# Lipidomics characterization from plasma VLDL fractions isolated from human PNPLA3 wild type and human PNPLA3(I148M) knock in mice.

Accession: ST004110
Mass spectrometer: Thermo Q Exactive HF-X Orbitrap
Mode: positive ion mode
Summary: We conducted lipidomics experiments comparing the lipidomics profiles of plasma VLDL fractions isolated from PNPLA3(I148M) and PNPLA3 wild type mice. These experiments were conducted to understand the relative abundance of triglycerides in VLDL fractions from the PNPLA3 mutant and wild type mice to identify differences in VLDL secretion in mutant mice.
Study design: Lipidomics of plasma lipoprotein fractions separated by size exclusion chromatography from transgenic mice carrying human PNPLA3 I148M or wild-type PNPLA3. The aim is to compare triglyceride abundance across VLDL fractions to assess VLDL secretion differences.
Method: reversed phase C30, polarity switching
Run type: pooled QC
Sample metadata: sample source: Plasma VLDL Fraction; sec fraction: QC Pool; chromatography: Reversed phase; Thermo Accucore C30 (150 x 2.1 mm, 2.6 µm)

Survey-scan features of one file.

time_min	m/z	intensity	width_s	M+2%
17.05	301.1619	2.7e5	40	-
17.05	260.1353	2.4e5	78	-
17.07	816.6485	5.9e5	19	-
17.07	248.1241	2.3e5	56	-
17.07	801.4949	2.2e5	20	-
17.08	469.3932	2.7e5	78	-
17.10	727.6809	4.1e5	10	-
17.10	728.6765	4.0e5	10	-
17.10	753.6979	2.6e5	5	-
17.10	843.7660	2.5e5	7	-
17.10	714.6623	2.5e5	6	-
17.10	210.1794	2.4e5	237	-
17.10	504.4972	2.4e5	49	-
17.11	961.8313	1.1e6	7	-
17.11	729.6884	9.6e5	7	-
17.11	730.6895	7.3e5	7	-
17.11	754.6943	4.3e5	6	-
17.11	386.3416	3.3e5	18	-
17.11	329.1933	2.9e5	274	-
17.11	269.1605	2.1e5	73	-
17.13	558.4884	9.6e5	9	-
17.13	939.8491	9.3e5	7	50
17.13	552.4778	7.6e5	11	-
17.13	224.8445	2.1e5	53	-
17.13	343.2240	2.1e5	8	-
17.14	919.8803	3.0e5	8	-
17.16	790.6320	6.6e5	10	-
17.16	1027.9128	2.6e5	18	-
17.16	360.1802	2.5e5	13	-
17.16	716.5522	2.2e5	20	-
17.17	810.6846	7.5e5	4	-
17.17	623.5012	4.1e5	9	-
17.17	660.6098	3.0e5	93	-
17.17	452.3579	2.4e5	31	-
17.17	592.5886	2.2e5	18	-
17.19	503.4938	5.4e5	147	-
17.19	241.2022	2.6e5	90	-
17.19	339.3452	2.4e5	164	-
17.20	577.5689	1.0e6	185	-
17.20	549.4839	5.1e5	12	-
17.20	265.0906	2.5e5	89	-
17.21	212.1493	2.9e5	351	-
17.21	437.3608	2.8e5	148	-
17.21	230.2478	2.4e5	82	-
17.23	800.6527	5.1e5	10	-
17.23	390.2978	2.4e5	7	-
17.24	809.6531	5.0e5	9	-
17.24	760.5817	3.3e5	39	-
17.24	339.0514	2.6e5	21	-
17.26	766.7169	2.3e5	44	-
17.26	519.5247	2.1e5	10	-
17.29	227.1003	2.4e5	25	-
17.29	568.5486	2.4e5	80	-
17.29	319.2842	2.4e5	25	-
17.29	706.5939	2.3e5	156	-
17.29	226.0991	2.1e5	30	-
17.30	634.5411	4.8e5	7	-
17.30	665.4610	2.1e5	48	-
17.32	639.4965	5.9e5	6	-
17.32	758.6060	5.8e5	6	-
17.33	257.1605	2.2e5	27	-
17.33	523.5102	2.1e5	72	-
17.35	268.1020	2.2e5	48	-
17.36	784.6668	7.9e5	6	-
17.36	279.1814	2.4e5	106	-
17.36	345.1883	2.2e5	128	-
17.39	456.4199	3.1e5	10	-
17.39	309.2033	2.4e5	18	-
17.39	338.1079	2.2e5	47	-
17.40	227.1866	2.7e5	189	-
17.40	257.1359	2.2e5	56	-
17.42	512.3011	2.3e5	34	-
17.42	816.7006	2.1e5	6	-
17.43	219.1450	2.3e5	53	-
17.46	577.5485	2.4e5	22	-
17.49	593.5975	7.1e5	7	-
17.49	615.5811	6.5e5	7	-
17.51	268.1396	2.6e5	18	-
17.51	351.3298	2.4e5	40	-
17.52	287.1465	2.3e5	35	-
17.52	1042.9264	2.3e5	26	-
17.55	740.6400	2.5e5	10	-
17.55	595.5227	2.3e5	7	-
17.55	252.1810	2.2e5	23	-
17.57	766.6558	1.1e6	11	-
17.57	577.5149	4.3e5	106	-
17.57	207.1603	4.0e5	214	-
17.57	792.6704	3.7e5	10	-
17.57	745.5954	3.1e5	9	-
17.57	638.6275	2.5e5	56	-
17.57	965.8638	2.4e5	9	-
17.57	496.3843	2.2e5	11	-
17.58	797.6269	3.8e5	10	-
17.58	309.1304	2.2e5	17	-
17.58	295.2127	2.1e5	25	-
17.60	771.6113	1.0e6	11	16
17.60	766.7170	2.3e5	17	-
17.60	409.1982	2.3e5	36	-
17.60	283.2126	2.2e5	4	-
17.61	802.6885	2.1e5	5	-
